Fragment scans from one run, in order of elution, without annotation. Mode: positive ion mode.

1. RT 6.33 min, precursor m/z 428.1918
|m/z (Th)|I(rel) (%)|
|:-:|:-:|
|379.138|100|
|393.155|90|
|333.134|81|
|361.129|65|
|365.161|65|
|393.194|57|
|411.164|54|
|315.123|53|
|287.129|51|
|301.108|51|
|351.145|50|
|347.150|48|
|117.055|48|
|319.119|47|

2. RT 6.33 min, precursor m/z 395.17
|m/z (Th)|I(rel) (%)|
|:-:|:-:|
|395.170|100|
|363.150|97|
|317.139|64|
|271.133|53|
|299.128|53|
|345.134|52|
|257.117|50|
|229.122|47|
|303.129|47|
|377.159|47|
|215.107|43|
|285.113|43|
|331.155|40|
|243.101|39|

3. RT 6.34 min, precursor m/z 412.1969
|m/z (Th)|I(rel) (%)|
|:-:|:-:|
|377.160|100|
|317.139|76|
|395.171|70|
|363.145|66|
|359.149|47|
|345.134|46|
|331.154|45|
|349.165|45|
|299.128|44|
|271.133|42|
|257.118|35|
|289.143|33|
|327.123|30|
|182.058|30|

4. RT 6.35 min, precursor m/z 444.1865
|m/z (Th)|I(rel) (%)|
|:-:|:-:|
|395.130|100|
|349.128|99|
|409.141|78|
|377.123|75|
|331.117|63|
|377.161|61|
|289.107|61|
|331.155|57|
|359.149|56|
|303.122|54|
|391.179|54|
|317.139|53|
|363.144|52|
|335.112|51|

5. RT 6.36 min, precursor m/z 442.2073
|m/z (Th)|I(rel) (%)|
|:-:|:-:|
|407.171|100|
|347.150|96|
|375.145|93|
|393.158|84|
|329.139|80|
|315.123|70|
|389.157|65|
|361.166|63|
|287.128|59|
|269.118|57|
|379.178|56|
|333.134|55|
|301.144|53|
|347.112|49|

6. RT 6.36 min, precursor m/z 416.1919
|m/z (Th)|I(rel) (%)|
|:-:|:-:|
|349.128|100|
|367.139|96|
|321.133|94|
|99.044|79|
|381.153|78|
|303.123|76|
|289.107|71|
|261.113|68|
|307.118|60|
|275.128|54|
|243.102|52|
|339.144|51|
|335.149|50|
|353.160|49|

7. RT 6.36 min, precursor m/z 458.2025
|m/z (Th)|I(rel) (%)|
|:-:|:-:|
|423.162|100|
|363.144|98|
|409.149|92|
|144.066|88|
|391.136|86|
|345.133|75|
|331.118|75|
|102.055|74|
|303.122|64|
|373.128|59|
|285.112|59|
|317.139|57|
|349.128|55|
|313.107|53|

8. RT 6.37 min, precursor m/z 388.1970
|m/z (Th)|I(rel) (%)|
|:-:|:-:|
|321.133|100|
|353.160|88|
|339.144|86|
|293.138|84|
|275.128|75|
|261.112|73|
|335.148|60|
|233.118|52|
|247.133|51|
|303.122|51|
|307.154|51|
|215.107|48|
|293.103|47|
|243.102|46|

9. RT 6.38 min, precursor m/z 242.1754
|m/z (Th)|I(rel) (%)|
|:-:|:-:|
|161.133|100|
|179.143|62|
|189.128|41|
|207.138|31|
|95.086|29|
|171.117|26|
|119.086|22|
|133.101|18|
|81.070|18|
|225.149|16|
|137.133|16|
|123.081|16|
|105.070|13|
|147.117|11|

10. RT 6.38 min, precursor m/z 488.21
|m/z (Th)|I(rel) (%)|
|:-:|:-:|
|421.149|100|
|375.144|86|
|439.160|80|
|393.155|76|
|361.128|71|
|301.107|62|
|333.134|62|
|315.123|61|
|343.118|58|
|273.112|54|
|379.139|53|
|403.135|52|
|287.128|49|
|407.175|44|

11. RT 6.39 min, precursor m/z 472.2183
|m/z (Th)|I(rel) (%)|
|:-:|:-:|
|405.157|100|
|345.134|77|
|89.060|77|
|423.173|76|
|437.185|76|
|377.163|73|
|359.149|72|
|327.123|62|
|299.127|61|
|387.144|59|
|285.113|59|
|317.139|56|
|391.181|53|
|447.348|53|

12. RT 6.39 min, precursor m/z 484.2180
|m/z (Th)|I(rel) (%)|
|:-:|:-:|
|449.181|100|
|435.170|85|
|417.153|79|
|371.149|74|
|389.163|67|
|357.134|62|
|431.164|61|
|311.128|58|
|343.155|54|
|403.180|51|
|329.139|51|
|421.193|48|
|407.176|44|
|297.112|41|

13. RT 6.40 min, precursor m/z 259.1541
|m/z (Th)|I(rel) (%)|
|:-:|:-:|
|125.096|100|
|97.101|70|
|259.154|42|
|189.112|41|
|203.128|37|
|107.086|27|
|135.081|19|
|153.091|18|
|83.086|17|
|171.102|11|
|93.070|9|
|79.054|8|
|81.070|6|
|157.122|6|

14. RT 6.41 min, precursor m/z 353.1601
|m/z (Th)|I(rel) (%)|
|:-:|:-:|
|275.128|100|
|353.158|85|
|215.107|81|
|229.123|74|
|173.096|60|
|187.112|58|
|257.117|58|
|335.149|54|
|247.133|53|
|293.139|53|
|303.124|51|
|159.081|50|
|243.101|49|
|261.111|49|

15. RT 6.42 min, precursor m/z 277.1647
|m/z (Th)|I(rel) (%)|
|:-:|:-:|
|125.096|100|
|97.101|65|
|203.128|61|
|259.154|41|
|189.112|34|
|107.086|30|
|227.128|25|
|135.081|21|
|153.091|19|
|83.086|18|
|171.102|9|
|93.070|9|
|79.055|8|
|81.070|7|

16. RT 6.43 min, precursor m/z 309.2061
|m/z (Th)|I(rel) (%)|
|:-:|:-:|
|309.206|100|
|231.102|27|
|203.107|22|
|217.087|21|
|249.111|21|
|175.112|21|
|189.091|20|
|193.122|19|
|217.122|18|
|157.101|18|
|161.096|17|
|143.086|16|
|119.086|16|
|145.102|15|

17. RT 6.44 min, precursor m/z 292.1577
|m/z (Th)|I(rel) (%)|
|:-:|:-:|
|115.058|100|
|125.096|89|
|97.101|63|
|157.123|35|
|157.069|28|
|275.131|25|
|83.086|18|
|292.157|12|
|129.073|11|
|107.086|9|
|81.070|6|
|119.016|5|
|232.136|5|
|260.128|3|

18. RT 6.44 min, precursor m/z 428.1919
|m/z (Th)|I(rel) (%)|
|:-:|:-:|
|379.138|100|
|393.154|98|
|361.128|83|
|333.133|80|
|365.160|66|
|315.123|60|
|301.107|54|
|273.113|52|
|361.166|50|
|287.128|49|
|315.159|49|
|375.141|49|
|351.144|48|
|319.118|47|

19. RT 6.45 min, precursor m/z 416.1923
|m/z (Th)|I(rel) (%)|
|:-:|:-:|
|99.044|100|
|349.129|100|
|367.139|95|
|321.134|93|
|381.152|82|
|289.107|74|
|303.123|72|
|261.113|61|
|307.118|61|
|243.102|52|
|275.128|49|
|339.145|46|
|335.149|45|
|353.160|45|

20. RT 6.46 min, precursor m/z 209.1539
|m/z (Th)|I(rel) (%)|
|:-:|:-:|
|191.143|100|
|209.154|82|
|125.096|57|
|173.133|31|
|135.080|20|
|107.086|20|
|153.091|17|
|149.096|17|
|121.101|12|
|83.049|10|
|133.101|9|
|109.065|9|
|131.086|9|
|135.117|8|

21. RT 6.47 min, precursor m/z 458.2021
|m/z (Th)|I(rel) (%)|
|:-:|:-:|
|391.136|100|
|409.149|91|
|363.144|86|
|331.118|78|
|423.162|77|
|345.133|71|
|317.138|58|
|303.123|57|
|285.112|57|
|373.126|53|
|313.107|50|
|257.118|45|
|377.160|45|
|349.129|45|

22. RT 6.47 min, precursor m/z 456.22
|m/z (Th)|I(rel) (%)|
|:-:|:-:|
|361.127|100|
|421.196|92|
|407.125|84|
|389.165|81|
|343.155|80|
|407.172|80|
|403.177|74|
|389.118|73|
|421.146|70|
|375.145|63|
|315.123|63|
|301.107|62|
|301.144|62|
|283.133|60|

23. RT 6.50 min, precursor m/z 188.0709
|m/z (Th)|I(rel) (%)|
|:-:|:-:|
|146.060|100|
|188.071|59|
|174.055|44|
|128.050|5|

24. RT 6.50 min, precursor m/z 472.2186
|m/z (Th)|I(rel) (%)|
|:-:|:-:|
|405.157|100|
|377.163|89|
|437.185|85|
|359.149|83|
|423.172|80|
|345.134|74|
|317.139|73|
|327.123|67|
|117.055|65|
|299.128|63|
|117.091|62|
|387.142|62|
|331.154|60|
|377.117|58|

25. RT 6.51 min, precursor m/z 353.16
|m/z (Th)|I(rel) (%)|
|:-:|:-:|
|353.159|100|
|215.107|68|
|275.128|65|
|243.102|53|
|335.149|53|
|229.122|52|
|173.096|52|
|261.112|51|
|257.118|48|
|303.122|48|
|187.112|47|
|321.131|41|
|157.101|41|
|201.091|40|

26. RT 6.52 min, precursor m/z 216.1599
|m/z (Th)|I(rel) (%)|
|:-:|:-:|
|184.133|100|
|121.101|37|
|139.112|33|
|156.139|12|
|138.128|11|
|149.096|10|
|81.070|9|
|93.070|8|
|97.101|8|
|107.086|5|
|97.065|5|
|166.123|5|
|95.086|5|
|111.117|5|

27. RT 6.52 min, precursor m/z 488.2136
|m/z (Th)|I(rel) (%)|
|:-:|:-:|
|421.147|100|
|343.117|76|
|393.155|76|
|315.123|74|
|439.160|67|
|361.129|65|
|375.143|63|
|301.107|62|
|255.102|55|
|333.133|53|
|379.137|53|
|403.133|52|
|347.150|49|
|319.118|49|

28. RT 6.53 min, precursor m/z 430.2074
|m/z (Th)|I(rel) (%)|
|:-:|:-:|
|363.144|100|
|381.157|97|
|335.149|84|
|395.173|77|
|303.123|71|
|317.139|69|
|353.160|53|
|171.066|52|
|321.134|52|
|285.112|50|
|261.112|49|
|345.134|49|
|257.117|49|
|275.128|48|

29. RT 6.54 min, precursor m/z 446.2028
|m/z (Th)|I(rel) (%)|
|:-:|:-:|
|351.144|100|
|379.138|97|
|319.118|96|
|397.150|86|
|333.133|85|
|411.163|81|
|273.113|78|
|337.129|73|
|365.121|69|
|301.107|67|
|291.123|67|
|259.097|61|
|277.108|61|
|231.102|55|

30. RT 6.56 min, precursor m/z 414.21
|m/z (Th)|I(rel) (%)|
|:-:|:-:|
|379.176|100|
|301.144|76|
|319.154|75|
|347.149|73|
|365.161|66|
|361.165|66|
|99.044|64|
|319.117|62|
|337.128|59|
|365.123|57|
|351.144|52|
|379.137|52|
|333.170|49|
|287.128|47|

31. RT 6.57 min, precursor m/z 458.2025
|m/z (Th)|I(rel) (%)|
|:-:|:-:|
|409.147|100|
|363.145|96|
|391.136|93|
|331.118|78|
|423.162|76|
|345.134|75|
|303.123|66|
|285.113|66|
|317.139|58|
|313.107|56|
|349.129|53|
|243.102|51|
|395.172|50|
|447.348|47|

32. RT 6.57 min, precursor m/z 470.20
|m/z (Th)|I(rel) (%)|
|:-:|:-:|
|403.134|100|
|421.146|97|
|435.157|80|
|375.142|80|
|357.133|73|
|315.123|68|
|453.173|65|
|329.138|61|
|269.117|61|
|297.112|61|
|255.102|53|
|407.170|50|
|297.149|49|
|357.171|48|

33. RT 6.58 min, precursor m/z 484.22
|m/z (Th)|I(rel) (%)|
|:-:|:-:|
|449.181|100|
|417.155|80|
|435.171|79|
|371.149|74|
|389.161|70|
|431.164|57|
|329.139|53|
|375.145|52|
|357.133|51|
|447.347|51|
|343.155|51|
|297.112|46|
|325.144|45|
|311.128|41|

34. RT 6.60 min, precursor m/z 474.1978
|m/z (Th)|I(rel) (%)|
|:-:|:-:|
|347.112|100|
|407.126|95|
|379.138|91|
|273.113|73|
|361.126|73|
|347.150|71|
|425.137|69|
|301.107|68|
|361.167|66|
|365.121|63|
|389.163|61|
|259.097|60|
|231.102|59|
|319.118|58|

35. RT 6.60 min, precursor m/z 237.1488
|m/z (Th)|I(rel) (%)|
|:-:|:-:|
|237.149|100|
|159.117|25|
|181.086|14|
|163.076|10|
|219.138|9|
|177.127|8|
|135.081|5|
|137.060|5|
|121.065|5|
|131.086|5|
|109.065|4|
|177.091|4|
|93.070|4|
|99.044|3|

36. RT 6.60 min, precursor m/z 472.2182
|m/z (Th)|I(rel) (%)|
|:-:|:-:|
|405.155|100|
|117.055|96|
|437.185|74|
|359.149|73|
|377.162|71|
|345.134|70|
|423.170|67|
|299.128|59|
|387.143|52|
|327.123|52|
|285.112|49|
|317.139|48|
|447.346|46|
|419.166|46|

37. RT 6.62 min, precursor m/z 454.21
|m/z (Th)|I(rel) (%)|
|:-:|:-:|
|419.167|100|
|341.139|76|
|359.150|75|
|405.156|67|
|437.183|67|
|373.165|66|
|184.074|65|
|387.142|61|
|313.143|58|
|391.178|58|
|327.122|52|
|401.156|50|
|331.155|48|
|299.128|48|

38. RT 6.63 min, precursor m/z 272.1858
|m/z (Th)|I(rel) (%)|
|:-:|:-:|
|241.144|100|
|240.159|56|
|167.143|49|
|223.133|38|
|111.044|30|
|195.138|27|
|205.123|18|
|81.070|16|
|127.075|15|
|177.128|12|
|159.117|12|
|149.133|11|
|255.123|11|
|107.086|10|

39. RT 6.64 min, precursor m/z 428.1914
|m/z (Th)|I(rel) (%)|
|:-:|:-:|
|379.137|100|
|393.149|92|
|333.133|90|
|361.128|74|
|99.044|68|
|315.122|62|
|287.128|60|
|319.118|56|
|351.144|54|
|301.107|54|
|273.112|50|
|245.117|50|
|393.193|50|
|361.166|48|

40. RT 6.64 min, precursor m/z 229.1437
|m/z (Th)|I(rel) (%)|
|:-:|:-:|
|109.101|100|
|229.143|43|
|173.117|30|
|155.107|14|
|119.086|13|
|137.096|12|
|81.070|10|
|95.086|9|
|91.054|7|
|83.086|6|
|169.086|6|
|179.107|5|
|111.081|5|
|93.070|5|

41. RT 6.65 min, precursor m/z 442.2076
|m/z (Th)|I(rel) (%)|
|:-:|:-:|
|375.144|100|
|407.170|92|
|393.156|88|
|347.150|81|
|329.138|71|
|315.123|63|
|333.134|62|
|287.128|59|
|425.184|57|
|269.117|54|
|361.166|52|
|357.133|48|
|389.156|47|
|379.178|45|

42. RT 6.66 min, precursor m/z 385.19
|m/z (Th)|I(rel) (%)|
|:-:|:-:|
|85.029|100|
|247.096|74|
|215.107|68|
|205.086|65|
|229.087|64|
|289.143|60|
|229.122|59|
|201.091|56|
|275.093|53|
|119.086|53|
|219.102|52|
|173.096|52|
|93.070|52|
|131.086|51|

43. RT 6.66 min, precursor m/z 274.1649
|m/z (Th)|I(rel) (%)|
|:-:|:-:|
|207.102|100|
|179.107|82|
|239.128|54|
|111.044|37|
|163.076|36|
|161.096|30|
|135.080|12|
|189.091|9|
|137.060|7|
|143.086|7|
|133.101|6|
|107.086|5|
|225.112|4|
|151.112|3|

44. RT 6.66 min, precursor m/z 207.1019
|m/z (Th)|I(rel) (%)|
|:-:|:-:|
|135.081|100|
|107.086|82|
|163.076|60|
|111.044|47|
|161.096|45|
|105.070|29|
|133.101|29|
|147.080|28|
|119.086|26|
|207.101|26|
|137.060|25|
|143.086|23|
|147.117|23|
|91.054|19|

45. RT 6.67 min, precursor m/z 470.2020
|m/z (Th)|I(rel) (%)|
|:-:|:-:|
|421.146|100|
|375.144|91|
|403.132|82|
|435.156|82|
|343.118|59|
|315.122|58|
|329.138|55|
|447.347|54|
|127.075|52|
|393.153|52|
|297.112|52|
|357.134|51|
|403.178|49|
|357.170|48|

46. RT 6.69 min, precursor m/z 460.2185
|m/z (Th)|I(rel) (%)|
|:-:|:-:|
|333.134|100|
|347.149|81|
|393.156|77|
|365.160|72|
|411.171|72|
|184.074|69|
|287.128|67|
|315.122|61|
|305.139|60|
|351.144|55|
|425.185|55|
|259.097|55|
|305.102|51|
|447.347|50|

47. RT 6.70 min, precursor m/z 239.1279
|m/z (Th)|I(rel) (%)|
|:-:|:-:|
|179.107|100|
|161.096|67|
|207.102|62|
|111.044|55|
|163.076|52|
|135.081|39|
|133.101|36|
|119.086|35|
|147.081|33|
|107.086|33|
|239.127|32|
|105.070|30|
|221.117|28|
|179.071|25|

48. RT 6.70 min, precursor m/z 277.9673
|m/z (Th)|I(rel) (%)|
|:-:|:-:|
|235.957|100|
|109.052|20|
|277.967|15|

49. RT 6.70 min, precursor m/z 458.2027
|m/z (Th)|I(rel) (%)|
|:-:|:-:|
|391.139|100|
|409.146|96|
|363.144|95|
|331.118|84|
|423.161|74|
|345.133|67|
|303.123|65|
|285.112|58|
|349.128|57|
|345.170|51|
|271.096|50|
|313.106|49|
|257.118|48|
|317.139|48|

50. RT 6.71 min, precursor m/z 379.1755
|m/z (Th)|I(rel) (%)|
|:-:|:-:|
|379.175|100|
|301.143|58|
|361.165|47|
|255.138|43|
|315.159|43|
|241.123|43|
|227.108|43|
|283.133|40|
|273.112|39|
|171.117|38|
|157.101|37|
|269.118|35|
|329.138|35|
|347.149|34|

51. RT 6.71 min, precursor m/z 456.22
|m/z (Th)|I(rel) (%)|
|:-:|:-:|
|421.193|100|
|361.128|96|
|343.155|95|
|361.166|81|
|389.164|80|
|407.133|79|
|407.171|77|
|104.107|67|
|329.138|65|
|389.116|64|
|283.133|64|
|403.176|63|
|301.107|63|
|315.123|62|

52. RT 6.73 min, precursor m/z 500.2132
|m/z (Th)|I(rel) (%)|
|:-:|:-:|
|451.158|100|
|405.154|86|
|433.142|83|
|327.123|81|
|373.126|79|
|465.166|74|
|313.106|72|
|387.140|70|
|345.134|70|
|299.128|66|
|359.150|60|
|355.117|59|
|285.112|58|
|447.346|58|

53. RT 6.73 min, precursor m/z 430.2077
|m/z (Th)|I(rel) (%)|
|:-:|:-:|
|363.144|100|
|381.155|89|
|335.149|88|
|395.173|84|
|303.123|79|
|317.139|75|
|321.134|61|
|99.044|60|
|285.112|55|
|257.117|53|
|345.134|50|
|275.128|48|
|381.117|48|
|215.107|46|

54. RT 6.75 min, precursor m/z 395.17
|m/z (Th)|I(rel) (%)|
|:-:|:-:|
|395.170|100|
|317.138|79|
|299.128|69|
|257.118|66|
|285.112|59|
|363.147|57|
|229.122|54|
|377.157|51|
|345.134|48|
|303.123|47|
|243.102|47|
|271.133|47|
|215.107|45|
|157.101|45|

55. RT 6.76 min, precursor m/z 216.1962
|m/z (Th)|I(rel) (%)|
|:-:|:-:|
|163.148|100|
|181.159|50|
|83.086|50|
|97.101|40|
|107.086|33|
|81.070|30|
|121.101|26|
|198.186|23|
|95.086|22|
|111.081|18|
|97.065|17|
|93.070|15|
|125.096|15|
|109.101|11|

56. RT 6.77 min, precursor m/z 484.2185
|m/z (Th)|I(rel) (%)|
|:-:|:-:|
|389.160|100|
|449.178|100|
|435.169|98|
|417.153|93|
|371.149|75|
|357.133|67|
|343.155|57|
|339.123|55|
|311.127|52|
|301.143|48|
|329.138|46|
|325.144|45|
|375.145|43|
|467.195|43|

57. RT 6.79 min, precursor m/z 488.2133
|m/z (Th)|I(rel) (%)|
|:-:|:-:|
|130.087|100|
|421.147|83|
|393.154|82|
|361.128|62|
|301.107|57|
|375.144|55|
|439.160|53|
|343.118|52|
|389.120|48|
|315.123|47|
|333.134|47|
|379.138|45|
|453.172|43|
|447.346|42|

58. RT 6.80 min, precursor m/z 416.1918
|m/z (Th)|I(rel) (%)|
|:-:|:-:|
|321.134|100|
|367.139|96|
|289.107|89|
|349.128|81|
|381.151|65|
|99.044|64|
|261.112|62|
|307.118|62|
|339.144|61|
|247.097|59|
|243.102|58|
|233.117|58|
|349.165|57|
|303.122|56|

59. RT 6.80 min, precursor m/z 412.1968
|m/z (Th)|I(rel) (%)|
|:-:|:-:|
|377.160|100|
|363.145|78|
|317.139|73|
|395.170|67|
|345.134|61|
|133.101|56|
|331.154|55|
|349.165|54|
|271.133|47|
|335.149|45|
|299.128|42|
|151.112|42|
|99.044|41|
|289.143|39|

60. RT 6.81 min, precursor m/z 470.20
|m/z (Th)|I(rel) (%)|
|:-:|:-:|
|435.156|100|
|375.142|92|
|421.144|86|
|315.123|74|
|403.130|69|
|357.133|64|
|343.151|63|
|329.139|60|
|343.123|60|
|269.117|60|
|403.184|58|
|417.198|57|
|347.150|57|
|453.170|52|

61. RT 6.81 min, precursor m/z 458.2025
|m/z (Th)|I(rel) (%)|
|:-:|:-:|
|363.144|100|
|391.136|98|
|99.044|92|
|89.060|87|
|331.118|83|
|409.146|81|
|87.044|69|
|303.122|69|
|345.133|68|
|317.139|68|
|423.158|68|
|285.112|67|
|133.086|60|
|313.107|51|

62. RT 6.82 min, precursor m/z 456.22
|m/z (Th)|I(rel) (%)|
|:-:|:-:|
|421.193|100|
|343.155|94|
|329.139|81|
|407.179|76|
|389.164|72|
|361.165|72|
|347.150|65|
|361.128|64|
|403.176|62|
|301.107|61|
|389.116|59|
|301.143|58|
|407.132|56|
|183.138|55|

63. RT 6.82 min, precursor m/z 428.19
|m/z (Th)|I(rel) (%)|
|:-:|:-:|
|379.139|100|
|333.133|85|
|361.128|76|
|393.153|67|
|393.193|66|
|301.107|59|
|351.144|56|
|273.113|56|
|361.166|55|
|315.123|53|
|365.159|53|
|315.159|52|
|287.128|52|
|333.170|50|

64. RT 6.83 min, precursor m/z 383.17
|m/z (Th)|I(rel) (%)|
|:-:|:-:|
|383.170|100|
|273.112|97|
|305.139|91|
|287.128|88|
|245.117|84|
|333.134|83|
|259.133|79|
|227.107|70|
|213.092|65|
|203.107|64|
|217.123|61|
|291.123|60|
|231.102|59|
|351.144|59|

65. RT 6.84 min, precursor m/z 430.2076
|m/z (Th)|I(rel) (%)|
|:-:|:-:|
|381.157|100|
|363.144|91|
|335.149|84|
|303.123|83|
|99.044|75|
|395.172|74|
|317.139|69|
|321.134|61|
|285.112|61|
|275.128|58|
|257.118|50|
|331.118|50|
|261.112|48|
|353.160|47|

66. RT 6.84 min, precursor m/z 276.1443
|m/z (Th)|I(rel) (%)|
|:-:|:-:|
|155.070|100|
|259.118|46|
|87.044|26|
|173.081|22|
|241.107|11|
|276.144|11|
|199.097|7|
|245.102|4|
|227.092|4|
|167.071|4|
|139.076|3|
|125.060|2|

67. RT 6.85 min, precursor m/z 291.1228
|m/z (Th)|I(rel) (%)|
|:-:|:-:|
|121.029|100|
|217.086|26|
|245.117|23|
|135.081|22|
|231.102|19|
|123.044|19|
|213.091|17|
|259.096|15|
|171.081|12|
|189.091|11|
|197.081|9|
|291.123|8|
|121.065|8|
|185.096|7|

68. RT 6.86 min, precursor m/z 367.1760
|m/z (Th)|I(rel) (%)|
|:-:|:-:|
|367.176|100|
|289.143|90|
|349.165|74|
|229.123|69|
|215.107|65|
|317.139|63|
|271.133|62|
|257.118|58|
|243.139|56|
|187.112|53|
|261.149|53|
|173.096|52|
|201.092|51|
|229.087|50|

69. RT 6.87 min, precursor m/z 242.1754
|m/z (Th)|I(rel) (%)|
|:-:|:-:|
|181.122|100|
|111.044|50|
|163.112|23|
|135.117|16|
|145.101|13|
|125.060|11|
|210.149|9|
|107.086|8|
|206.154|7|
|224.165|7|
|192.138|6|
|95.086|6|
|135.081|6|
|153.128|5|

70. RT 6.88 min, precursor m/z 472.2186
|m/z (Th)|I(rel) (%)|
|:-:|:-:|
|423.169|100|
|405.154|98|
|377.161|93|
|345.133|91|
|437.181|79|
|359.149|72|
|299.128|71|
|327.123|61|
|387.142|60|
|285.112|60|
|104.107|56|
|317.138|56|
|257.117|52|
|363.145|52|

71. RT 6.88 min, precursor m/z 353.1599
|m/z (Th)|I(rel) (%)|
|:-:|:-:|
|353.158|100|
|275.128|22|
|215.107|21|
|229.123|18|
|173.096|18|
|187.112|16|
|201.091|14|
|145.101|13|
|293.138|13|
|243.101|13|
|233.118|13|
|159.117|13|
|261.114|12|
|247.133|12|

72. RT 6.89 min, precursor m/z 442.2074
|m/z (Th)|I(rel) (%)|
|:-:|:-:|
|347.149|100|
|375.144|92|
|393.155|88|
|407.169|80|
|329.138|77|
|315.123|71|
|287.128|53|
|333.133|53|
|301.143|52|
|425.183|51|
|365.159|50|
|117.091|49|
|269.117|42|
|255.102|39|

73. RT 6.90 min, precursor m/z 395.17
|m/z (Th)|I(rel) (%)|
|:-:|:-:|
|395.169|100|
|317.139|59|
|271.133|54|
|363.146|54|
|299.128|49|
|285.113|49|
|257.117|47|
|345.133|46|
|229.123|42|
|215.107|40|
|377.155|39|
|299.164|38|
|303.123|37|
|171.117|37|

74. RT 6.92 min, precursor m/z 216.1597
|m/z (Th)|I(rel) (%)|
|:-:|:-:|
|170.118|100|
|86.097|84|
|128.107|77|
|174.149|12|
|216.159|3|

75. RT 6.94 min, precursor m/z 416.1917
|m/z (Th)|I(rel) (%)|
|:-:|:-:|
|349.128|100|
|367.139|94|
|99.044|92|
|321.133|91|
|289.107|88|
|381.150|77|
|307.117|69|
|303.122|62|
|261.112|58|
|247.096|53|
|243.101|51|
|349.166|51|
|339.145|49|
|353.160|46|

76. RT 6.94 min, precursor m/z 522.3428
|m/z (Th)|I(rel) (%)|
|:-:|:-:|
|522.344|100|
|110.097|43|
|504.333|16|
|434.327|15|
|416.317|7|
|93.070|5|
|486.323|4|
|109.065|4|
|107.086|4|
|91.055|4|
|81.070|3|
|105.070|3|
|165.092|3|
|155.035|3|

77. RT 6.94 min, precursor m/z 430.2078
|m/z (Th)|I(rel) (%)|
|:-:|:-:|
|99.044|100|
|381.157|97|
|363.144|95|
|303.122|86|
|335.149|82|
|317.138|70|
|395.171|67|
|285.112|66|
|257.117|66|
|321.133|61|
|275.128|60|
|331.117|53|
|261.113|52|
|243.102|51|

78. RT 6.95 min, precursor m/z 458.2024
|m/z (Th)|I(rel) (%)|
|:-:|:-:|
|409.146|100|
|363.144|75|
|331.117|69|
|423.161|65|
|303.122|64|
|391.133|63|
|345.133|56|
|285.112|52|
|289.107|46|
|257.118|46|
|349.128|45|
|317.138|42|
|345.170|41|
|377.119|41|

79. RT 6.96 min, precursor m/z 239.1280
|m/z (Th)|I(rel) (%)|
|:-:|:-:|
|239.128|100|
|207.102|84|
|179.107|61|
|161.096|40|
|123.044|25|
|119.086|21|
|133.101|17|
|147.081|16|
|101.060|15|
|179.071|14|
|105.070|13|
|123.081|13|
|95.049|11|
|107.086|10|

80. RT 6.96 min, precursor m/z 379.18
|m/z (Th)|I(rel) (%)|
|:-:|:-:|
|379.175|100|
|114.091|87|
|301.143|84|
|361.165|66|
|241.123|60|
|283.133|55|
|329.138|54|
|227.108|54|
|255.138|52|
|347.152|49|
|287.128|48|
|213.128|46|
|185.096|44|
|213.092|42|

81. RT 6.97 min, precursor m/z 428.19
|m/z (Th)|I(rel) (%)|
|:-:|:-:|
|379.139|100|
|333.133|99|
|361.165|82|
|361.128|81|
|393.153|78|
|393.192|76|
|365.159|75|
|273.112|72|
|351.144|67|
|315.159|66|
|301.107|62|
|379.177|61|
|333.170|58|
|291.123|57|

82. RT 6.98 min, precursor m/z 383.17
|m/z (Th)|I(rel) (%)|
|:-:|:-:|
|305.138|100|
|273.112|76|
|245.117|73|
|227.107|71|
|333.133|67|
|287.128|66|
|199.112|65|
|189.091|64|
|231.102|62|
|203.107|62|
|157.101|62|
|259.132|60|
|383.171|60|
|213.092|57|

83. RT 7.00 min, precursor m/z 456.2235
|m/z (Th)|I(rel) (%)|
|:-:|:-:|
|389.162|100|
|421.191|100|
|407.179|75|
|361.165|70|
|301.143|70|
|407.123|67|
|329.139|67|
|343.155|66|
|301.107|65|
|315.122|60|
|361.128|58|
|283.133|56|
|371.149|56|
|333.133|55|

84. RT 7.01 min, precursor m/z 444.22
|m/z (Th)|I(rel) (%)|
|:-:|:-:|
|377.160|100|
|317.139|82|
|395.125|80|
|349.128|80|
|349.165|71|
|331.154|69|
|299.127|69|
|289.108|68|
|99.044|64|
|395.180|62|
|303.123|57|
|335.113|57|
|317.101|57|
|377.121|56|

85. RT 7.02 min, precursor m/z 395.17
|m/z (Th)|I(rel) (%)|
|:-:|:-:|
|395.169|100|
|317.139|69|
|257.117|64|
|345.134|53|
|215.107|53|
|215.143|52|
|229.123|51|
|271.133|50|
|173.096|50|
|243.102|46|
|211.112|44|
|363.144|44|
|299.128|43|
|303.122|42|

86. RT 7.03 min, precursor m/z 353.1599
|m/z (Th)|I(rel) (%)|
|:-:|:-:|
|353.159|100|
|215.107|95|
|275.128|83|
|173.096|65|
|201.091|62|
|321.134|62|
|303.122|61|
|261.112|61|
|233.117|60|
|257.117|58|
|187.112|58|
|229.122|52|
|145.102|50|
|243.102|49|

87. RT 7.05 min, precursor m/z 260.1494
|m/z (Th)|I(rel) (%)|
|:-:|:-:|
|137.060|100|
|179.070|87|
|211.097|34|
|151.075|8|
|197.081|4|

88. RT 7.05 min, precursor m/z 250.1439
|m/z (Th)|I(rel) (%)|
|:-:|:-:|
|250.144|100|
|190.123|39|
|97.065|17|
|162.091|10|
|134.096|8|
|162.128|7|
|191.131|6|
|172.112|4|
|148.112|3|
|176.107|2|
|94.065|2|
|232.131|2|
|218.118|1|
|154.086|1|

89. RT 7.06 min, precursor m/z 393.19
|m/z (Th)|I(rel) (%)|
|:-:|:-:|
|393.191|100|
|315.159|94|
|375.181|86|
|269.154|77|
|297.148|69|
|255.138|66|
|287.128|61|
|227.108|59|
|343.155|57|
|361.167|56|
|199.112|55|
|269.118|52|
|315.122|52|
|173.096|51|

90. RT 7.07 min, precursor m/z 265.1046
|m/z (Th)|I(rel) (%)|
|:-:|:-:|
|265.104|100|
|247.132|12|
|205.123|11|
|187.112|10|
|159.117|9|
|205.086|9|
|219.138|8|
|145.101|8|
|173.097|8|
|133.101|8|
|233.118|8|
|131.086|7|
|135.081|7|
|159.081|7|

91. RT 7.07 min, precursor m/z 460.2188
|m/z (Th)|I(rel) (%)|
|:-:|:-:|
|411.169|100|
|393.154|89|
|333.133|86|
|315.122|78|
|365.160|75|
|273.112|71|
|361.128|65|
|351.144|65|
|287.128|62|
|305.138|60|
|347.149|60|
|425.184|60|
|379.138|57|
|375.143|56|

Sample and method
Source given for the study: environmental samples
Mass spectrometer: Q Exactive
Setting: coral reef, Moorea
Extract: solid-phase extraction (PPL)
Material: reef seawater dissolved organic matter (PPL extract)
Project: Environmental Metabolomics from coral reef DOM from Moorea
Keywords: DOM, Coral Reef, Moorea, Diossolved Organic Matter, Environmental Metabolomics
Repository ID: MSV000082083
